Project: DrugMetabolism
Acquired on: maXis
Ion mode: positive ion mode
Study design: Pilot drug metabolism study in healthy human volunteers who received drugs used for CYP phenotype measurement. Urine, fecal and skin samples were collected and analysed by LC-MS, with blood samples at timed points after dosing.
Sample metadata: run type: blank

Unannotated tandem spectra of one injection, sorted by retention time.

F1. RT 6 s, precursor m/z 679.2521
{"ms2": [[267.149, 345], [303.027, 356], [337.033, 200], [337.106, 3471], [338.112, 645], [364.940, 267], [365.137, 9999], [366.139, 1723], [367.140, 311], [367.190, 278], [407.865, 289], [465.903, 200], [467.014, 234], [483.010, 289], [555.804, 222], [573.749, 222], [584.023, 300], [623.028, 189]]}

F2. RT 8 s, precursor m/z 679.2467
{"ms2": [[115.042, 482], [289.059, 467], [296.916, 307], [316.905, 671], [337.105, 6103], [338.107, 525], [365.136, 9999], [366.137, 1898], [367.146, 409], [466.870, 409], [499.906, 511], [510.820, 336], [544.823, 292], [590.798, 321], [605.037, 423], [622.037, 409], [638.059, 365], [645.029, 321]]}

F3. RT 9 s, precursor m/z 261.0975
{"ms2": [[137.092, 8107], [144.977, 7569], [176.951, 6758], [190.952, 5405], [225.083, 9999], [229.968, 4325], [239.042, 4597], [243.161, 6758]]}

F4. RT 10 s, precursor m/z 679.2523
{"ms2": [[115.036, 269], [334.099, 380], [337.053, 364], [337.104, 5790], [338.056, 316], [338.108, 1282], [339.110, 301], [365.133, 9999], [366.140, 2627], [367.142, 633], [373.077, 364], [376.900, 301], [387.890, 427], [457.112, 332], [457.495, 490], [515.221, 316], [538.997, 475], [622.052, 301]]}

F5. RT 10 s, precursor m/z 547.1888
{"ms2": [[233.077, 1296], [234.076, 428], [302.983, 297], [305.111, 330], [326.985, 319], [337.041, 242], [337.106, 9999], [337.830, 220], [338.108, 1944], [338.148, 363], [339.118, 483], [351.377, 297], [406.911, 253], [412.989, 330], [451.672, 286], [453.538, 330], [501.586, 341], [517.008, 352]]}

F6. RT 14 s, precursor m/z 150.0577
{"ms2": [[105.032, 9999], [150.060, 7188]]}

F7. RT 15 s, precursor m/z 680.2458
{"ms2": [[149.059, 354], [337.105, 5029], [348.112, 278], [365.136, 9999], [365.923, 303], [366.148, 1175], [367.278, 316], [368.131, 354], [382.913, 329], [435.098, 354], [465.900, 430], [471.541, 468], [509.935, 366], [523.040, 303], [559.387, 417], [565.104, 417], [581.062, 354], [611.158, 341]]}

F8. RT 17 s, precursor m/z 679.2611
{"ms2": [[300.940, 310], [337.105, 2563], [338.082, 241], [338.114, 1069], [341.256, 253], [362.844, 253], [365.076, 414], [365.139, 9999], [366.138, 2690], [406.439, 322], [425.012, 310], [433.053, 264], [445.234, 425], [491.300, 506], [564.867, 276], [575.420, 552], [602.488, 253], [638.035, 368]]}

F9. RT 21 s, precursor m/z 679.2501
{"ms2": [[223.100, 314], [244.952, 385], [279.070, 328], [337.104, 6118], [338.118, 542], [346.203, 314], [365.140, 9999], [366.135, 1355], [377.807, 300], [392.893, 442], [455.203, 328], [472.176, 328], [509.858, 528], [530.892, 471], [532.506, 442], [545.047, 399], [559.123, 371], [616.942, 399]]}

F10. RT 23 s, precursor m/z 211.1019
{"ms2": [[99.042, 331], [105.030, 2175], [106.029, 318], [126.948, 384], [135.071, 305], [139.975, 265], [149.058, 9999], [149.087, 504], [150.062, 1313], [152.039, 331], [181.920, 384], [186.969, 371], [191.945, 424], [200.109, 398]]}

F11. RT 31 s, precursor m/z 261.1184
{"ms2": [[105.031, 9999], [147.112, 5162], [218.073, 9356], [226.063, 8388], [248.049, 6129]]}

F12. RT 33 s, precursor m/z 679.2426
{"ms2": [[149.058, 342], [213.004, 329], [302.054, 329], [337.104, 3911], [338.103, 911], [340.124, 405], [365.137, 9999], [366.138, 2025], [423.926, 392], [459.416, 304], [512.393, 291], [516.017, 304], [518.809, 304], [538.916, 316], [540.507, 278], [547.819, 304], [587.567, 342], [600.061, 304]]}

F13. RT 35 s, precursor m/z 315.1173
{"ms2": [[105.031, 1009], [111.113, 203], [148.905, 181], [149.012, 196], [149.058, 9999], [150.061, 2075], [151.067, 443], [186.983, 210], [191.020, 181], [196.970, 225], [221.031, 138], [226.952, 189], [236.951, 189], [247.086, 138], [297.906, 196]]}

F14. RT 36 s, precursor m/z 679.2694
{"ms2": [[105.031, 496], [243.092, 463], [337.106, 4643], [338.109, 2561], [339.126, 347], [365.135, 9999], [366.141, 2942], [368.377, 330], [388.827, 446], [460.915, 463], [463.946, 314], [477.007, 677], [495.472, 562], [553.839, 430], [566.642, 579], [582.107, 595], [622.032, 595], [623.034, 595]]}

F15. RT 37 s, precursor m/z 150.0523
{"ms2": [[105.032, 9999], [139.017, 3391]]}

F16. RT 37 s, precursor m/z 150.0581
{"ms2": [[80.986, 1338], [105.032, 7325], [128.017, 1402], [132.001, 3058], [150.062, 9999]]}

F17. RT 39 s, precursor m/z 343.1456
{"ms2": [[95.050, 608], [105.032, 1931], [148.119, 635], [149.060, 608], [155.106, 582], [163.073, 9999], [164.079, 2646], [164.914, 450], [190.966, 741], [256.955, 1005], [262.998, 635], [267.167, 635], [288.865, 741], [307.058, 793], [341.245, 741], [341.275, 767]]}

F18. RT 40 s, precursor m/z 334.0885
{"ms2": [[89.057, 1071], [107.071, 357], [113.121, 756], [132.102, 462], [149.058, 9999], [149.100, 483], [150.063, 3864], [151.104, 357], [197.016, 483], [231.092, 441], [235.053, 462], [278.986, 483], [286.995, 462], [291.112, 588], [329.201, 483]]}

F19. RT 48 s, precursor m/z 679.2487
{"ms2": [[233.080, 627], [337.106, 4650], [338.113, 994], [365.052, 249], [365.137, 9999], [365.197, 343], [366.138, 2344], [367.128, 627], [468.973, 402], [492.400, 450], [505.395, 391], [516.903, 272], [526.874, 260], [584.925, 284], [592.742, 355], [603.952, 331], [605.787, 331], [669.959, 260]]}

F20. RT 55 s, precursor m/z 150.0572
{"ms2": [[105.026, 7458], [106.040, 3559], [122.030, 5764], [128.017, 9999], [150.058, 9999]]}

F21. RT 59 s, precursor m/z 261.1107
{"ms2": [[142.938, 417], [155.979, 1016], [221.046, 547], [224.054, 599], [232.883, 521], [237.024, 469], [261.110, 9999]]}

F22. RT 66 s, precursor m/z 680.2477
{"ms2": [[200.044, 477], [227.032, 297], [337.056, 258], [337.105, 6865], [338.119, 942], [363.246, 335], [365.137, 9999], [366.141, 3457], [410.953, 348], [432.697, 374], [487.555, 387], [498.454, 374], [500.944, 387], [501.014, 310], [537.882, 297], [565.930, 258], [573.948, 335], [621.368, 310]]}

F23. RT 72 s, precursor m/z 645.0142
{"ms2": [[247.069, 2630], [278.855, 2630], [293.208, 3263], [294.034, 2526], [301.026, 2630], [337.103, 6314], [365.135, 2316], [446.344, 2000], [465.999, 2526], [470.050, 2106], [481.023, 2842], [494.991, 2316], [499.486, 2630], [504.870, 1790], [519.428, 2420], [536.807, 3369], [589.010, 2420], [645.019, 9999]]}

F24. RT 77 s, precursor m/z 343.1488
{"ms2": [[105.025, 384], [106.032, 810], [107.040, 363], [154.996, 448], [163.073, 9999], [164.078, 2025], [187.113, 448], [220.978, 384], [228.900, 725], [231.048, 363], [257.992, 469], [266.887, 704], [267.055, 512], [268.962, 1215], [302.991, 448], [331.225, 618]]}

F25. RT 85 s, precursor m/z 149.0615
{"ms2": [[84.954, 259], [105.029, 1322], [130.964, 170], [133.976, 312], [149.058, 9999]]}

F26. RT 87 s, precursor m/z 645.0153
{"ms2": [[118.974, 3666], [149.057, 9002], [150.057, 4000], [155.032, 3833], [185.042, 6001], [233.070, 3168], [315.120, 3499], [331.190, 4334], [332.980, 4167], [334.100, 9999], [415.000, 3168], [419.932, 4000], [437.060, 3332], [459.829, 3833], [478.839, 3666], [567.999, 3332], [586.661, 4666], [601.121, 3666]]}

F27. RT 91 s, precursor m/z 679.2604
{"ms2": [[83.017, 210], [149.058, 342], [337.102, 7040], [338.108, 1091], [349.203, 289], [365.134, 9999], [366.141, 3823], [367.185, 302], [419.008, 276], [492.779, 250], [507.042, 250], [512.926, 289], [535.157, 223], [576.410, 486], [587.496, 420], [595.914, 236], [620.919, 368]]}

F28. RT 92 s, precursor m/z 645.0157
{"ms2": [[149.058, 2034], [315.103, 2204], [333.001, 1865], [337.108, 6607], [345.151, 1356], [355.033, 1441], [466.558, 1526], [476.742, 1356], [480.909, 1695], [491.023, 1610], [495.065, 1949], [537.991, 1356], [549.080, 1779], [561.904, 2288], [582.028, 1441], [583.223, 1526], [622.038, 1441], [645.012, 9999]]}

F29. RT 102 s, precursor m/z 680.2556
{"ms2": [[105.040, 344], [212.005, 320], [334.060, 368], [337.105, 5385], [338.110, 403], [365.087, 475], [365.136, 9999], [366.138, 1198], [367.143, 344], [371.865, 427], [407.167, 308], [410.900, 344], [425.923, 285], [442.987, 415], [487.537, 320], [511.945, 308], [520.836, 285], [621.122, 534]]}

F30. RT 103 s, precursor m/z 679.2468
{"ms2": [[302.993, 332], [337.104, 4209], [338.108, 663], [351.137, 293], [365.138, 9999], [365.187, 497], [366.142, 1837], [366.987, 268], [367.073, 255], [367.130, 395], [429.348, 408], [485.326, 434], [493.874, 319], [510.249, 242], [513.178, 242], [515.452, 306], [582.030, 485], [622.015, 293]]}

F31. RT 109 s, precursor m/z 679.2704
{"ms2": [[123.117, 293], [307.194, 279], [323.000, 307], [329.071, 404], [337.026, 307], [337.105, 5161], [338.105, 1213], [339.114, 516], [365.135, 9999], [366.145, 1758], [367.890, 321], [439.968, 349], [549.130, 432], [573.237, 279], [576.375, 781], [593.001, 349], [608.853, 279], [632.642, 377]]}

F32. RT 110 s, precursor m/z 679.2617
{"ms2": [[90.973, 230], [334.079, 208], [337.103, 3217], [338.111, 711], [339.110, 208], [365.135, 9999], [366.139, 2101], [367.152, 580], [425.075, 438], [470.959, 219], [521.434, 219], [540.830, 219], [544.517, 219], [547.999, 241], [565.949, 306], [584.024, 284], [585.966, 295], [659.956, 263]]}

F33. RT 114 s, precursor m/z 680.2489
{"ms2": [[233.078, 276], [239.979, 289], [266.151, 264], [330.991, 301], [334.815, 301], [337.105, 2551], [338.104, 402], [365.136, 9999], [366.142, 2085], [367.142, 427], [368.970, 327], [414.152, 289], [456.958, 628], [508.102, 402], [520.961, 389], [545.089, 276], [587.934, 276], [612.117, 377]]}

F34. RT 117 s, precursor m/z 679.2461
{"ms2": [[149.058, 224], [288.898, 309], [321.165, 224], [337.034, 320], [337.108, 4492], [338.112, 939], [365.137, 9999], [366.140, 1505], [367.135, 715], [374.001, 203], [433.030, 245], [494.890, 235], [513.136, 235], [514.211, 213], [522.076, 278], [538.136, 352], [605.966, 235], [620.012, 245]]}

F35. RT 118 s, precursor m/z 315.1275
{"ms2": [[77.035, 196], [99.077, 196], [105.030, 1048], [107.036, 184], [148.925, 129], [149.058, 9999], [150.061, 1716], [246.993, 104], [259.133, 123], [265.080, 153], [268.092, 116], [269.109, 202], [304.189, 116]]}

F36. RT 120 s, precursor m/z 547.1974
{"ms2": [[233.079, 1691], [233.106, 224], [252.954, 250], [275.198, 224], [302.939, 188], [337.108, 9999], [338.110, 1153], [339.112, 671], [339.251, 188], [371.090, 233], [420.072, 233], [422.450, 215], [470.036, 215], [476.067, 233], [482.554, 197], [485.684, 420], [502.310, 277], [511.166, 206]]}

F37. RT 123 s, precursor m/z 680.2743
{"ms2": [[231.098, 300], [311.068, 333], [337.106, 4934], [338.105, 366], [339.121, 456], [365.135, 9999], [365.191, 222], [366.136, 1478], [392.831, 278], [433.924, 244], [460.007, 222], [466.969, 267], [475.521, 289], [504.461, 366], [511.904, 222], [542.835, 300], [598.492, 322], [608.524, 244]]}

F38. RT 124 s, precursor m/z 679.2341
{"ms2": [[335.127, 306], [337.103, 3828], [338.111, 1528], [341.093, 215], [357.268, 294], [363.176, 272], [365.076, 646], [365.136, 9999], [366.139, 2435], [367.142, 464], [383.135, 226], [432.909, 272], [499.923, 306], [500.833, 351], [552.107, 226], [585.076, 260], [590.054, 272], [607.002, 226]]}

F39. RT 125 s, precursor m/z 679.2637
{"ms2": [[274.920, 233], [310.898, 311], [312.951, 300], [327.174, 355], [337.105, 4389], [338.109, 1289], [349.422, 233], [365.136, 9999], [366.143, 3789], [367.156, 500], [403.410, 222], [418.912, 256], [484.763, 244], [491.957, 289], [589.516, 322], [599.374, 289], [665.923, 267], [676.332, 256]]}

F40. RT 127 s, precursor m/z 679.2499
{"ms2": [[337.105, 6083], [338.104, 1117], [344.963, 384], [365.136, 9999], [366.143, 1922], [367.137, 457], [367.203, 276], [368.845, 252], [369.088, 312], [374.942, 348], [441.099, 312], [444.105, 312], [532.988, 348], [563.989, 300], [603.435, 252], [617.593, 288], [628.918, 264], [675.576, 252]]}

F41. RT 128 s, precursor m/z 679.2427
{"ms2": [[233.078, 464], [296.966, 348], [337.108, 6108], [338.113, 1241], [339.140, 480], [365.139, 9999], [366.140, 5082], [367.134, 612], [368.191, 397], [412.139, 414], [442.399, 447], [468.066, 431], [498.010, 348], [511.073, 431], [545.027, 662], [566.509, 629], [640.989, 348], [660.471, 563]]}

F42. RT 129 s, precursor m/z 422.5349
{"ms2": [[149.006, 2152], [180.986, 2531], [224.052, 3037], [313.932, 3291], [328.993, 3164], [330.248, 3545], [331.182, 3545], [337.129, 3164], [345.014, 2785], [347.998, 3164], [349.127, 3037], [360.950, 3291], [368.731, 3164], [377.016, 9999], [378.115, 4177], [380.151, 2279], [386.007, 2912], [397.030, 3672]]}

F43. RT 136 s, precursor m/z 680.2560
{"ms2": [[243.097, 254], [320.027, 293], [321.673, 234], [337.104, 4336], [338.113, 918], [339.125, 244], [365.137, 9999], [366.141, 2451], [367.075, 293], [367.140, 244], [380.001, 205], [412.121, 215], [521.113, 264], [547.545, 195], [550.168, 234], [551.789, 205], [623.049, 215], [640.907, 205]]}

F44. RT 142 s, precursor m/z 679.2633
{"ms2": [[243.102, 300], [251.072, 267], [336.091, 389], [337.105, 5615], [338.105, 567], [339.107, 434], [365.135, 9999], [366.141, 2324], [366.186, 267], [367.142, 489], [407.016, 323], [462.554, 278], [529.045, 245], [529.813, 311], [549.932, 334], [559.626, 367], [566.482, 256], [642.775, 278]]}

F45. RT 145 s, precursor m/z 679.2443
{"ms2": [[216.017, 307], [243.096, 236], [337.105, 4794], [337.959, 246], [338.110, 646], [365.082, 348], [365.137, 9999], [366.141, 1987], [367.153, 359], [391.104, 338], [454.850, 318], [459.079, 379], [483.036, 256], [542.878, 328], [551.934, 297], [581.741, 236], [617.147, 318], [622.039, 266]]}

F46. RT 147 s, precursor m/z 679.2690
{"ms2": [[163.067, 255], [197.005, 499], [331.145, 290], [337.102, 6440], [338.106, 1647], [338.144, 429], [365.136, 9999], [366.142, 2876], [367.133, 383], [369.670, 278], [417.071, 278], [447.881, 371], [475.032, 383], [486.087, 278], [534.949, 290], [557.305, 290], [578.017, 302], [601.012, 359]]}

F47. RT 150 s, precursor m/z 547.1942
{"ms2": [[218.940, 387], [221.114, 366], [233.079, 2218], [237.084, 314], [322.885, 293], [337.106, 9999], [338.110, 3003], [339.118, 513], [365.129, 220], [372.094, 220], [396.885, 230], [397.976, 220], [447.805, 492], [463.770, 272], [470.096, 262], [499.498, 230], [501.042, 324], [502.061, 575]]}

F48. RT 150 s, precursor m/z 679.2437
{"ms2": [[249.008, 308], [331.044, 253], [337.106, 6254], [338.110, 1322], [365.072, 253], [365.138, 9999], [366.103, 308], [366.140, 4636], [367.144, 617], [412.916, 297], [425.007, 264], [430.997, 275], [484.066, 352], [492.436, 253], [520.523, 330], [523.046, 264], [563.929, 297], [582.298, 407]]}

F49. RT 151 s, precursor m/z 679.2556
{"ms2": [[217.972, 177], [293.065, 311], [317.169, 177], [329.029, 202], [334.864, 193], [337.106, 4970], [338.099, 294], [338.127, 210], [339.117, 362], [340.046, 235], [356.388, 235], [365.137, 9999], [365.307, 227], [366.141, 2961], [501.935, 177], [525.081, 193], [584.918, 202], [622.017, 219]]}

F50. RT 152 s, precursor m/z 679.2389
{"ms2": [[315.075, 263], [337.104, 5380], [338.110, 1521], [363.176, 207], [364.261, 216], [365.135, 9999], [366.080, 207], [366.137, 1953], [367.148, 713], [405.028, 272], [487.018, 263], [517.029, 272], [526.579, 347], [551.531, 263], [588.490, 329], [614.991, 319], [626.743, 225], [640.623, 282]]}

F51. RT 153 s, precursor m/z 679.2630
{"ms2": [[249.036, 311], [272.930, 241], [301.997, 241], [336.819, 271], [337.105, 6284], [338.110, 1326], [339.105, 271], [365.134, 9999], [366.139, 2932], [367.150, 632], [441.078, 261], [449.024, 261], [495.896, 251], [496.955, 321], [525.482, 251], [575.485, 381], [597.940, 301], [642.063, 321]]}

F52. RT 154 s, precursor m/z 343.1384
{"ms2": [[105.032, 3130], [149.004, 607], [158.996, 413], [163.074, 9999], [164.077, 1505], [183.981, 510], [184.105, 655], [188.953, 510], [198.975, 655], [215.027, 510], [222.035, 655], [254.987, 704], [267.050, 461], [268.964, 1044], [283.271, 655], [287.954, 485], [341.134, 461], [341.285, 679]]}

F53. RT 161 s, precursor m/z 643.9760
{"ms2": [[101.056, 8650], [109.063, 7029], [149.058, 8922], [295.166, 6218], [334.104, 8111], [350.933, 6218], [382.049, 7029], [407.906, 8111], [453.998, 7029], [457.445, 7567], [459.095, 7295], [461.039, 9188], [470.897, 9460], [487.546, 5946], [546.966, 5946], [566.031, 6218], [573.076, 7567], [602.026, 9999]]}

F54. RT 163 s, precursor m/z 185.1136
{"ms2": [[98.063, 905], [118.938, 464], [127.092, 626], [128.948, 441], [132.026, 719], [142.954, 603], [148.053, 441], [155.956, 603], [160.956, 464], [161.966, 557], [163.117, 418], [163.938, 557], [166.056, 742], [170.056, 557], [181.139, 418], [181.945, 649], [182.123, 673], [185.114, 9999]]}

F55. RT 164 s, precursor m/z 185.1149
{"ms2": [[121.022, 644], [127.092, 644], [141.103, 672], [146.964, 532], [157.986, 700], [163.116, 952], [167.106, 1120], [173.044, 840], [178.987, 588], [181.121, 588], [181.950, 504], [185.114, 9999]]}

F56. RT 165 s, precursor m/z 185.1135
{"ms2": [[110.960, 806], [115.958, 699], [133.053, 914], [141.080, 618], [144.990, 591], [145.070, 538], [145.107, 833], [153.065, 941], [157.004, 1022], [162.107, 565], [163.109, 860], [172.952, 511], [173.133, 511], [178.977, 941], [181.125, 1048], [181.942, 887], [182.124, 806], [185.113, 9999]]}

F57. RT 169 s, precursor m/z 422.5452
{"ms2": [[131.001, 9564], [149.017, 5654], [151.096, 6303], [167.018, 5219], [180.973, 8041], [181.039, 5654], [211.092, 5219], [269.962, 7607], [294.912, 5434], [303.110, 5869], [319.232, 8476], [331.950, 8476], [338.106, 6088], [365.135, 8041], [377.016, 9999], [379.962, 6303], [380.226, 6088], [397.033, 8041]]}

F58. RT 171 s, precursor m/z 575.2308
{"ms2": [[130.999, 745], [233.076, 1064], [261.108, 1861], [262.111, 1410], [265.926, 771], [296.861, 638], [300.966, 984], [337.104, 6650], [338.108, 1277], [352.026, 798], [354.940, 718], [365.136, 9999], [366.138, 3005], [387.659, 691], [498.029, 771], [499.120, 691], [526.936, 691], [572.026, 665]]}

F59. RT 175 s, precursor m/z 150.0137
{"ms2": [[105.029, 9999], [113.032, 3093]]}

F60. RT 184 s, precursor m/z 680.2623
{"ms2": [[249.147, 257], [321.072, 274], [337.106, 4436], [338.112, 616], [339.114, 479], [365.048, 274], [365.135, 9999], [366.137, 2123], [367.108, 223], [367.148, 505], [374.012, 257], [483.514, 291], [526.431, 283], [542.040, 265], [548.992, 223], [577.766, 223], [593.294, 248], [622.030, 368]]}

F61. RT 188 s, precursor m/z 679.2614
{"ms2": [[131.000, 202], [149.056, 202], [267.057, 253], [337.101, 2973], [338.114, 563], [363.352, 195], [365.136, 9999], [365.335, 188], [366.001, 245], [366.112, 245], [366.139, 1118], [368.867, 238], [418.086, 296], [459.312, 217], [515.004, 180], [520.054, 296], [537.759, 209], [601.001, 188]]}

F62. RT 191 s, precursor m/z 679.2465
{"ms2": [[217.051, 222], [236.136, 249], [268.055, 231], [299.101, 311], [325.063, 240], [337.104, 5410], [338.111, 1459], [339.129, 302], [365.139, 9999], [366.011, 258], [366.136, 2242], [393.023, 222], [414.925, 231], [440.130, 276], [461.119, 231], [462.990, 249], [467.153, 302], [646.963, 783]]}

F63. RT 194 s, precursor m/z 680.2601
{"ms2": [[83.041, 306], [125.056, 223], [289.061, 289], [337.108, 4021], [338.106, 794], [339.105, 207], [365.136, 9999], [366.140, 1621], [367.152, 397], [400.234, 265], [414.956, 256], [436.853, 248], [445.124, 232], [459.118, 240], [484.382, 223], [547.117, 232], [598.995, 223], [622.036, 273]]}

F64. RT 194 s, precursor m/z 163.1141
{"ms2": [[89.056, 2558], [100.014, 3603], [105.030, 5809], [106.033, 2558], [107.067, 3718], [109.016, 3718], [111.041, 3836], [121.067, 2208], [137.023, 3022], [137.054, 2673], [139.975, 2673], [140.058, 2092], [145.099, 3952], [149.061, 7904], [160.065, 3369], [163.113, 9999]]}

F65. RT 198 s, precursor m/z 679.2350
{"ms2": [[287.168, 301], [293.837, 332], [337.105, 6225], [338.109, 1224], [344.145, 322], [361.238, 373], [365.135, 9999], [365.186, 322], [366.138, 3008], [367.138, 405], [413.396, 301], [484.795, 301], [525.460, 373], [582.136, 425], [601.918, 332], [605.967, 311], [611.212, 301], [675.357, 373]]}

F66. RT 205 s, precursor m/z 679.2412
{"ms2": [[206.133, 201], [251.120, 186], [299.166, 223], [337.105, 4189], [338.113, 513], [339.110, 268], [365.136, 9999], [366.137, 1771], [367.151, 580], [435.090, 208], [503.005, 223], [503.332, 231], [551.999, 193], [580.135, 193], [584.235, 193], [595.195, 223], [670.416, 193], [672.750, 201]]}

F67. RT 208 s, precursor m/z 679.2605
{"ms2": [[335.171, 243], [337.105, 4970], [338.107, 1446], [365.137, 9999], [365.213, 340], [366.139, 3222], [367.142, 592], [399.124, 223], [421.013, 456], [439.864, 262], [480.099, 359], [495.040, 262], [596.974, 301], [604.083, 272], [622.011, 524], [634.985, 281], [638.079, 291], [676.555, 379]]}

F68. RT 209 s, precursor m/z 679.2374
{"ms2": [[95.080, 270], [109.097, 249], [222.176, 270], [337.104, 5073], [338.104, 1611], [338.143, 270], [346.218, 291], [365.136, 9999], [366.084, 281], [366.143, 2785], [367.150, 572], [371.009, 270], [433.531, 322], [435.089, 291], [470.157, 301], [481.155, 312], [591.517, 312], [628.369, 301]]}

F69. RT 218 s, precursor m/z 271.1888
{"ms2": [[159.016, 301], [177.002, 373], [197.014, 387], [201.046, 316], [212.091, 344], [215.029, 344], [224.061, 244], [227.948, 301], [228.972, 1004], [246.971, 459], [250.092, 430], [271.190, 9999]]}

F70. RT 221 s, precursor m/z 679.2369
{"ms2": [[137.096, 263], [337.106, 4533], [338.106, 1382], [348.714, 233], [349.065, 233], [365.138, 9999], [366.094, 292], [366.139, 3589], [367.148, 321], [385.196, 292], [387.920, 233], [391.086, 243], [407.014, 263], [417.479, 438], [423.988, 233], [434.015, 282], [577.328, 282], [676.152, 243]]}

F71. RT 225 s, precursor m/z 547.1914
{"ms2": [[175.034, 471], [221.039, 435], [233.082, 1866], [261.154, 670], [284.881, 525], [324.911, 543], [337.105, 9999], [337.157, 779], [338.108, 2898], [341.125, 652], [359.069, 525], [371.080, 543], [403.225, 489], [416.099, 435], [435.720, 453], [457.656, 598], [484.410, 453], [485.998, 580]]}

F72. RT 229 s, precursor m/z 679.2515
{"ms2": [[169.018, 324], [337.103, 6508], [338.107, 1306], [340.195, 259], [365.137, 9999], [365.227, 287], [366.134, 1250], [367.158, 713], [404.922, 250], [406.903, 241], [463.964, 278], [513.814, 250], [519.062, 305], [519.215, 315], [589.030, 343], [617.119, 269], [622.034, 259], [638.989, 259]]}

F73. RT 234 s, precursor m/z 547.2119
{"ms2": [[195.001, 597], [233.084, 1813], [261.048, 1343], [336.011, 554], [337.108, 9999], [338.110, 4199], [339.111, 1066], [377.114, 789], [380.926, 448], [395.984, 512], [427.324, 831], [460.476, 704], [464.986, 810], [469.042, 576], [471.118, 618], [475.997, 490], [512.300, 1407], [535.569, 554]]}

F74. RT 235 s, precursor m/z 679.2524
{"ms2": [[108.040, 320], [143.045, 297], [176.953, 297], [337.104, 5976], [338.111, 2159], [340.872, 366], [365.083, 468], [365.137, 9999], [366.141, 2561], [367.141, 594], [435.735, 309], [437.039, 309], [490.834, 274], [517.188, 457], [557.937, 309], [613.533, 309], [616.986, 343], [677.395, 354]]}
